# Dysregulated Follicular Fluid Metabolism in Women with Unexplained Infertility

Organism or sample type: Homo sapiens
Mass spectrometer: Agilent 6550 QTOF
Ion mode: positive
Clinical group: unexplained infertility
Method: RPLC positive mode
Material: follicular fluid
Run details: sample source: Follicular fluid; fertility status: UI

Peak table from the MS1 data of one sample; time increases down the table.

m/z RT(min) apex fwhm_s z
165.0515 18.20 4.7e2 45 -
282.0804 18.20 4.5e2 59 -
150.0552 18.23 4.7e2 12 -
100.0386 18.23 4.6e2 64 -
115.0743 18.23 4.4e2 26 -
258.0417 18.23 3.3e2 7 -
163.0732 18.24 7.1e2 11 -
146.0905 18.24 6.4e2 27 -
195.1195 18.24 4.9e2 9 -
147.1132 18.24 4.3e2 13 -
110.0697 18.26 1.5e3 110 -
187.0616 18.26 6.7e2 26 -
149.0951 18.26 5.2e2 72 -
144.9969 18.26 5.2e2 12 -
125.0945 18.26 4.9e2 24 -
134.8858 18.26 3.4e2 13 -
195.0633 18.28 6.7e2 8 -
139.9866 18.31 5.5e2 24 -
218.0223 18.31 4.5e2 11 -
145.0363 18.31 3.8e2 9 -
200.0137 18.31 3.2e2 8 -
120.0483 18.35 9.9e2 183 -
157.0782 18.35 7.9e2 10 -
133.0644 18.35 3.5e2 10 -
191.1038 18.35 2.7e2 11 -
166.0851 18.36 3.8e2 21 -
210.1113 18.36 3.7e2 9 -
120.0521 18.38 6.3e2 11 -
193.0469 18.38 4.6e2 33 -
202.0431 18.38 4.0e2 7 -
313.2707 18.38 3.5e2 14 -
205.0841 18.38 2.9e2 12 -
200.0918 18.40 4.7e2 41 -
153.0615 18.40 4.7e2 10 -
123.1160 18.40 4.1e2 43 -
203.0513 18.43 1.6e3 53 -
109.0278 18.43 4.6e2 30 -
102.0545 18.43 3.5e2 10 -
171.0587 18.43 3.4e2 26 -
211.0866 18.43 3.2e2 17 -
127.1222 18.44 3.2e3 15 -
173.0579 18.44 4.7e2 10 -
151.0484 18.44 4.7e2 12 -
248.8046 18.44 4.5e2 7 -
149.0591 18.46 8.7e2 19 -
173.0767 18.46 8.6e2 63 -
129.0540 18.46 5.5e2 66 -
103.0536 18.46 5.1e2 42 -
190.8468 18.46 4.6e2 126 -
172.9882 18.46 3.8e2 14 -
148.0397 18.48 5.6e2 11 -
231.0832 18.48 3.6e2 8 -
136.9934 18.51 3.9e2 16 -
127.5560 18.55 9.6e2 19 -
190.9310 18.55 6.0e2 57 -
164.0493 18.55 4.2e2 19 -
199.0927 18.55 3.4e2 8 -
124.0753 18.55 3.2e2 8 -
364.7207 18.55 3.1e2 28 -
155.0694 18.56 5.5e2 54 -
155.0406 18.56 4.9e2 19 -
218.0214 18.56 4.3e2 32 -
360.7021 18.56 4.0e2 20 -
125.0590 18.58 9.2e2 42 -
161.0581 18.58 6.0e2 35 -
144.9970 18.58 4.5e2 7 -
407.1072 18.58 3.8e2 50 -
124.0843 18.58 3.5e2 17 -
267.0770 18.58 2.9e2 16 -
136.0398 18.60 6.6e2 52 -
161.0679 18.60 4.3e2 17 -
132.0765 18.60 3.1e2 13 -
191.9683 18.60 2.8e2 15 -
146.0916 18.63 4.6e2 11 -
155.1052 18.63 3.4e2 11 -
306.7639 18.63 3.2e2 7 -
147.0532 18.64 1.3e3 48 -
365.1030 18.64 6.2e2 75 -
188.0692 18.64 4.4e2 32 -
191.0827 18.64 4.2e2 14 -
192.9281 18.64 4.1e2 13 -
265.2508 18.64 3.9e2 17 -
112.0829 18.66 6.2e2 70 -
137.1317 18.66 4.5e2 24 -
102.0540 18.66 3.8e2 12 -
115.0852 18.66 3.5e2 14 -
174.1116 18.68 5.0e2 7 -
173.0559 18.68 4.9e2 8 -
193.0811 18.68 4.6e2 17 -
184.0269 18.68 4.6e2 54 -
255.1046 18.68 3.2e2 10 -
145.0475 18.71 6.3e2 9 -
195.0862 18.71 5.6e2 13 -
130.9965 18.71 4.8e2 8 -
112.9768 18.71 4.7e2 39 -
151.0383 18.74 5.0e2 15 -
165.0629 18.74 3.9e2 16 -
129.0667 18.74 2.9e2 12 -
132.8884 18.76 6.2e2 96 -
133.9743 18.76 4.9e2 20 -
